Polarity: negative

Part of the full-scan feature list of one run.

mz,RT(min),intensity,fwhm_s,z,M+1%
206.970,13.09,9.1e0,8,-,-
114.933,13.12,1.3e1,4,-,-
176.826,13.12,4.9e0,4,-,-
160.843,13.12,2.0e1,3,-,-
118.928,13.12,1.1e1,5,-,-
429.797,13.12,6.1e0,2,-,-
206.831,13.12,5.1e0,6,-,-
112.985,13.13,1.2e1,11,-,-
174.869,13.13,1.2e1,6,-,-
178.863,13.13,6.1e0,5,-,-
299.256,13.14,1.5e1,4,-,-
713.177,13.14,1.1e1,4,-,-
155.865,13.14,5.7e0,5,-,-
162.980,13.15,1.1e1,5,-,-
144.924,13.16,7.1e0,5,-,-
183.854,13.16,5.1e0,5,-,-
325.180,13.17,1.1e1,4,-,-
170.836,13.18,2.9e1,9,-,-
263.168,13.19,2.5e1,5,-,-
195.808,13.20,1.3e1,4,-,-
172.830,13.21,2.8e1,3,-,-
486.291,13.21,2.5e1,10,-,-
102.947,13.21,1.8e1,5,-,-
178.867,13.21,8.1e0,3,-,-
183.019,13.21,6.6e0,3,-,-
406.285,13.21,6.1e0,5,-,-
127.933,13.21,3.0e0,4,-,-
134.892,13.23,3.8e1,9,-,-
163.864,13.23,1.1e1,3,-,-
208.826,13.23,7.1e0,5,-,-
101.934,13.23,1.4e1,6,-,-
128.930,13.23,6.1e0,2,-,-
170.837,13.24,2.5e1,6,-,-
178.978,13.24,4.1e0,5,-,-
164.846,13.25,7.8e0,7,-,-
195.808,13.26,1.2e1,5,-,-
265.154,13.26,1.1e1,4,-,-
195.814,13.28,1.6e1,6,-,-
274.790,13.28,6.1e0,7,-,-
325.183,13.28,1.3e1,5,-,-
162.985,13.29,1.2e1,10,-,-
188.851,13.29,5.1e0,4,-,-
136.894,13.30,1.9e1,5,-,-
120.899,13.30,7.1e0,4,-,-
114.934,13.31,1.5e1,12,-,-
216.858,13.31,1.2e1,5,-,-
163.869,13.31,1.1e1,5,-,-
101.935,13.31,9.4e0,5,-,-
127.871,13.31,9.3e0,3,-,-
118.930,13.31,9.2e0,4,-,-
299.261,13.31,6.1e0,4,-,-
117.929,13.32,3.6e1,22,-,-
137.011,13.32,2.2e1,4,-,-
125.930,13.32,2.1e1,15,-,-
112.985,13.32,8.1e0,4,-,-
368.968,13.32,3.8e0,5,-,-
174.867,13.33,1.4e1,5,-,-
161.861,13.33,1.3e1,2,-,-
162.840,13.34,1.6e1,6,-,-
113.925,13.34,7.1e0,5,-,-
153.875,13.34,5.1e0,2,-,-
172.832,13.34,3.0e1,8,-,-
159.866,13.35,8.1e0,6,-,-
180.853,13.35,5.1e0,4,-,-
207.844,13.35,4.1e0,6,-,-
102.947,13.36,1.7e1,7,-,-
164.837,13.37,6.1e0,2,-,-
137.005,13.39,2.1e1,3,-,-
195.807,13.39,1.4e1,7,-,-
216.850,13.39,1.1e1,6,-,-
208.822,13.39,1.1e1,4,-,-
265.140,13.39,9.1e0,4,-,-
144.921,13.40,1.2e1,6,-,-
173.871,13.40,5.1e0,7,-,-
163.863,13.40,3.0e0,4,-,-
118.930,13.41,1.1e1,6,-,-
159.874,13.41,8.8e0,6,-,-
128.928,13.41,7.4e0,5,-,-
197.804,13.42,1.6e1,5,-,-
353.211,13.42,8.1e0,3,-,-
178.971,13.42,6.1e0,6,-,-
172.861,13.43,1.2e1,4,-,-
117.922,13.44,2.9e1,4,-,-
325.187,13.44,1.9e1,4,-,-
123.903,13.44,7.1e0,3,-,-
486.281,13.45,2.5e1,13,-,-
293.180,13.45,1.4e1,5,-,-
421.244,13.45,7.4e0,3,-,-
127.873,13.45,1.1e1,9,-,-
101.938,13.46,9.1e0,7,-,-
144.908,13.46,7.9e0,4,-,-
118.897,13.46,6.1e0,5,-,-
134.990,13.46,5.1e0,8,-,-
405.266,13.48,2.6e1,11,-,-
321.203,13.48,5.1e0,7,-,-
136.892,13.49,1.4e1,6,-,-
161.865,13.49,1.2e1,3,-,-
200.851,13.50,1.2e1,5,-,-
170.835,13.51,3.0e1,4,-,-
199.801,13.52,7.1e0,5,-,-
311.169,13.53,2.9e1,6,-,-
172.829,13.54,2.3e1,13,-,-
208.827,13.54,7.1e0,8,-,-
138.879,13.54,5.9e0,6,-,-
123.896,13.54,5.5e0,4,-,-
713.189,13.56,6.0e0,5,-,-
201.863,13.56,3.7e0,3,-,-
125.931,13.57,2.8e1,7,-,-
206.977,13.57,7.1e0,4,-,-
300.872,13.58,4.7e0,5,-,-
343.719,13.58,4.1e0,4,-,-
170.831,13.59,3.2e1,3,-,-
183.018,13.60,8.1e0,4,-,-
137.009,13.61,2.5e1,6,-,-
486.280,13.61,1.7e1,7,-,-
112.988,13.61,1.1e1,3,-,-
225.827,13.61,3.0e0,5,-,-
174.861,13.62,1.8e1,6,-,-
206.972,13.62,6.1e0,4,-,-
123.904,13.63,5.1e0,5,-,-
178.981,13.63,5.1e0,4,-,-
125.928,13.65,2.5e1,6,-,-
184.864,13.65,7.1e0,6,-,-
120.900,13.65,5.1e0,4,-,-
325.175,13.66,1.6e1,6,-,-
713.194,13.66,8.6e0,3,-,-
162.977,13.66,6.1e0,5,-,-
127.867,13.66,5.1e0,8,-,-
885.414,13.67,2.1e0,3,-,-
112.981,13.67,1.2e1,3,-,-
138.901,13.68,5.6e0,3,-,-
168.837,13.69,2.1e1,9,-,-
118.921,13.70,1.5e1,5,-,-
174.824,13.70,1.3e1,4,-,-
353.202,13.71,1.8e1,5,-,-
170.836,13.72,3.4e1,16,-,-
153.877,13.72,6.4e0,4,-,-
405.270,13.74,2.8e1,5,-,-
162.986,13.74,4.1e0,3,-,-
180.867,13.75,9.1e0,4,-,-
713.149,13.75,7.5e0,5,-,-
198.865,13.75,4.1e0,3,-,-
199.849,13.76,2.6e1,5,-,-
125.874,13.76,1.1e1,8,-,-
118.933,13.76,1.0e1,7,-,-
168.840,13.77,2.2e1,4,-,-
136.892,13.77,1.8e1,4,-,-
112.986,13.77,1.0e1,9,-,-
714.206,13.77,5.1e0,5,-,-
486.287,13.78,1.3e1,6,-,-
118.895,13.78,6.1e0,3,-,-
125.869,13.78,5.6e0,4,-,-
113.926,13.79,1.3e1,7,-,-
159.871,13.80,1.1e1,4,-,-
741.465,13.80,9.1e0,3,-,-
102.934,13.81,1.0e1,4,-,-
200.860,13.83,2.1e1,4,-,-
707.471,13.83,1.5e1,5,-,-
144.923,13.84,1.8e1,7,-,-
168.839,13.86,2.4e1,6,-,-
125.928,13.86,2.1e1,5,-,-
405.263,13.87,2.2e1,4,-,-
101.930,13.87,1.4e1,10,-,-
353.199,13.88,2.0e1,3,-,-
272.788,13.88,1.1e1,5,-,-
128.925,13.88,8.1e0,6,-,-
117.925,13.88,3.9e1,4,-,-
170.831,13.88,2.4e1,4,-,-
114.937,13.88,1.7e1,9,-,-
174.827,13.89,1.5e1,5,-,-
189.853,13.89,7.1e0,4,-,-
848.444,13.89,5.3e0,4,-,-
768.489,13.90,5.1e0,4,-,-
103.918,13.90,5.1e0,5,-,-
125.900,13.92,1.1e1,4,-,-
112.981,13.92,1.0e1,10,-,-
195.808,13.92,1.0e1,6,-,-
101.919,13.92,7.7e0,5,-,-
136.896,13.93,1.8e1,6,-,-
395.251,13.93,3.0e0,4,-,-
125.928,13.94,2.2e1,5,-,-
293.183,13.94,1.6e1,2,-,-
101.934,13.94,1.3e1,7,-,-
197.801,13.94,9.4e0,4,-,-
250.794,13.94,6.1e0,4,-,-
144.922,13.95,1.6e1,3,-,-
180.853,13.96,1.0e1,8,-,-
146.928,13.96,7.1e0,5,-,-
272.787,13.97,1.0e1,4,-,-
208.827,13.97,9.1e0,4,-,-
198.865,13.98,6.1e0,5,-,-
161.871,13.99,1.1e1,5,-,-
183.857,13.99,9.1e0,3,-,-
114.936,13.99,1.9e1,6,-,-
176.858,13.99,9.1e0,3,-,-
141.921,13.99,5.1e0,4,-,-
199.852,14.00,3.1e1,8,-,-
172.829,14.01,2.7e1,3,-,-
200.854,14.01,2.2e1,5,-,-
112.987,14.01,1.4e1,9,-,-
